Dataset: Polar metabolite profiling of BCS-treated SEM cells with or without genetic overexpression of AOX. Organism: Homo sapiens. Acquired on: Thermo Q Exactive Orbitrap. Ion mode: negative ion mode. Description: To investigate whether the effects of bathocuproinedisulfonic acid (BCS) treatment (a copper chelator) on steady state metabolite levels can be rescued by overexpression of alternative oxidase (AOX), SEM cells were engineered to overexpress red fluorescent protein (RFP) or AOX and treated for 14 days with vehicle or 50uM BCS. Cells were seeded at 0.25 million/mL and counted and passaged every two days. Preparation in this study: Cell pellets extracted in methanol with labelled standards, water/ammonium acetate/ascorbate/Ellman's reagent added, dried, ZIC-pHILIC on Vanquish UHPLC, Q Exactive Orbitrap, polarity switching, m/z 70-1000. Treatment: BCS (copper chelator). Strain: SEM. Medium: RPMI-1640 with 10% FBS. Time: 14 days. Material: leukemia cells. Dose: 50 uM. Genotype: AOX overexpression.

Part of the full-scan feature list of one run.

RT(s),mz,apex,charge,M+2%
332,153.997,2.0e8,-,-
332,139.989,2.0e7,-,-
332,235.977,2.0e6,-,-
332,134.007,1.9e6,-,-
333,257.953,6.7e6,-,-
333,394.896,4.4e6,-,-
333,257.945,2.5e6,-,-
333,274.980,7.3e6,-,-
333,123.999,4.7e6,-,-
333,154.996,2.4e6,-,-
334,396.960,2.0e8,-,-
334,307.988,4.8e7,-,-
334,277.995,4.5e6,-,-
334,305.970,3.9e6,-,-
335,394.965,2.5e9,-,-
335,308.980,3.4e7,-,-
335,110.991,2.9e7,-,-
335,794.939,9.5e6,-,-
335,321.984,5.9e6,-,-
335,177.979,3.1e6,-,-
335,206.990,1.5e6,-,-
336,790.941,4.0e8,1,-
336,259.977,1.8e8,-,-
336,152.989,1.8e8,-,-
336,261.980,2.0e7,-,-
336,257.967,1.5e7,-,-
336,242.982,1.2e7,-,-
336,98.743,5.2e6,-,-
336,107.991,4.9e6,-,-
336,171.015,3.9e6,-,-
336,234.985,2.2e6,-,-
336,200.013,2.0e6,-,-
337,262.987,2.9e6,-,-
338,138.986,2.8e8,-,-
338,260.980,2.5e7,-,-
338,276.987,1.5e7,-,-
338,257.992,1.3e7,-,-
338,229.959,4.1e6,-,-
338,232.993,2.6e6,-,-
338,202.987,2.1e6,-,-
338,88.106,2.0e6,-,-
338,189.992,1.9e6,-,-
338,184.961,1.9e6,-,-
338,214.995,1.8e6,-,-
339,258.003,4.2e6,-,-
339,301.011,2.5e6,-,-
339,307.022,1.9e6,-,-
339,397.963,3.4e7,-,-
339,394.992,1.4e7,-,-
339,155.000,1.2e7,-,-
339,215.994,5.1e6,-,-
339,106.996,3.3e6,-,-
339,108.003,2.2e6,-,-
339,352.981,1.9e6,-,-
339,123.986,1.4e6,-,-
340,257.873,4.4e6,-,-
340,153.988,2.3e6,-,-
340,88.107,2.2e6,-,-
340,258.025,1.8e6,-,-
340,169.995,1.6e6,-,-
342,394.924,1.2e7,-,-
342,258.010,5.4e6,-,-
345,228.012,2.7e7,1,4
345,758.970,7.1e6,1,-
345,269.039,4.3e6,-,-
346,594.978,1.8e6,-,-
346,272.002,8.8e6,-,-
346,198.014,5.5e6,1,-
348,138.002,4.2e6,-,-
349,181.992,8.9e6,-,-
349,80.965,2.3e6,-,-
349,380.986,1.7e6,1,-
349,91.022,1.4e6,-,-
351,89.024,1.4e7,-,-
351,167.005,4.9e6,-,-
351,94.980,2.2e6,-,-
351,367.006,1.5e6,-,-
352,255.233,2.2e6,-,-
352,112.988,1.4e6,-,-
355,85.029,1.6e6,-,-
357,142.998,3.6e6,-,-
357,219.175,1.9e6,-,-
358,129.019,1.9e7,-,-
361,137.104,2.7e6,-,-
361,102.019,1.9e6,-,-
363,129.019,2.0e7,1,-
363,111.009,4.6e6,-,-
363,190.036,4.1e6,-,-
363,145.014,2.0e6,-,-
364,347.026,2.4e6,1,3
364,142.998,6.3e6,-,-
364,130.087,3.6e6,-,-
366,191.020,1.1e7,-,-
366,173.009,1.0e7,-,-
366,137.104,2.8e6,-,-
367,233.030,5.4e6,-,-
368,142.998,6.1e6,-,-
368,99.009,4.9e6,-,-
370,537.008,1.9e6,1,-
370,391.033,5.2e6,1,-
370,409.043,2.7e6,1,-
374,129.019,1.3e7,-,-
376,362.993,3.5e7,1,-
376,275.013,3.1e7,1,4
376,555.021,3.9e6,-,-
376,111.009,2.7e6,-,-
383,245.015,3.4e6,-,-
383,336.020,1.9e6,-,-
386,727.999,2.3e6,1,13
388,726.996,6.6e6,-,-
388,111.009,1.4e6,-,-
389,129.019,6.7e6,-,-
403,335.017,1.3e7,-,-
403,351.012,3.1e6,1,10
414,142.998,1.6e6,-,-
420,394.965,1.7e8,1,8
420,257.981,1.9e7,1,14
420,306.985,1.6e7,1,9
420,790.941,1.1e7,1,22
420,152.988,3.4e6,-,-
420,138.986,2.5e6,-,-
424,142.998,1.8e6,-,-
427,89.024,1.7e6,-,-
430,364.991,1.3e8,1,8
430,128.035,1.9e7,-,-
430,321.001,3.4e6,-,-
430,165.996,2.4e6,-,-
430,146.046,2.1e6,1,-
430,249.061,1.7e6,1,-
432,172.025,1.6e6,-,-
432,99.009,1.4e6,-,-
433,274.000,5.4e6,-,-
433,390.036,2.5e6,-,-
433,230.010,1.7e6,-,-
433,122.085,1.7e6,-,-
433,123.999,1.4e6,1,5
435,391.032,1.1e7,1,-
436,383.047,6.2e6,1,3
436,191.020,2.9e7,1,1
436,129.019,2.0e7,1,1
436,333.019,6.8e6,1,-
436,289.029,2.8e6,1,4
438,242.028,1.5e6,1,6
439,394.965,2.7e7,1,10
439,257.981,5.2e6,1,13
439,306.985,2.9e6,1,8
439,181.992,2.4e6,1,5
441,114.056,4.8e6,-,-
441,94.980,2.0e6,-,-
443,261.061,3.8e6,1,-
447,167.005,2.6e6,1,-
448,94.980,2.9e6,-,-
448,105.019,2.3e6,-,-
453,190.094,2.7e6,-,-
453,89.024,1.4e6,-,-
457,394.966,1.9e8,1,12
457,257.982,4.7e7,1,7
457,364.991,3.2e7,1,9
457,306.986,2.4e7,1,8
457,274.000,6.2e6,-,-
457,362.994,5.3e6,-,-
457,275.013,4.7e6,1,-
457,260.991,2.9e6,-,-
457,229.987,2.5e6,-,-
457,350.976,2.0e6,-,-
457,321.001,1.6e6,1,4
457,586.992,1.6e6,1,-
457,228.013,1.5e6,-,-
457,409.043,1.4e6,1,4
457,152.989,2.2e6,1,-
457,169.992,1.8e6,-,-
459,94.980,3.0e6,-,-
462,91.022,1.7e6,-,-
466,219.175,1.9e6,-,-
474,130.014,3.1e6,1,-
477,94.980,2.9e6,-,-
480,363.038,3.0e6,1,-
480,381.048,1.9e6,-,-
482,103.004,8.7e6,-,-
483,138.020,3.6e6,-,-
485,335.042,3.4e7,1,2
485,334.047,8.7e6,-,-
485,142.998,3.8e6,-,-
487,355.052,4.3e6,1,-
488,163.025,6.5e7,1,-
488,103.004,1.6e7,-,-
489,307.048,1.9e7,1,2
489,306.051,5.1e6,-,-
489,337.058,4.9e6,-,-
491,165.040,2.1e7,1,1
492,394.965,9.8e7,1,9
492,306.986,9.0e6,1,-
492,257.981,4.9e6,1,21
492,364.991,3.5e6,-,-
492,135.030,8.8e7,1,1
492,279.053,3.3e7,1,2
492,278.056,8.7e6,-,-
492,309.063,6.0e6,1,-
492,327.057,4.3e6,1,-
492,308.067,1.5e6,-,-
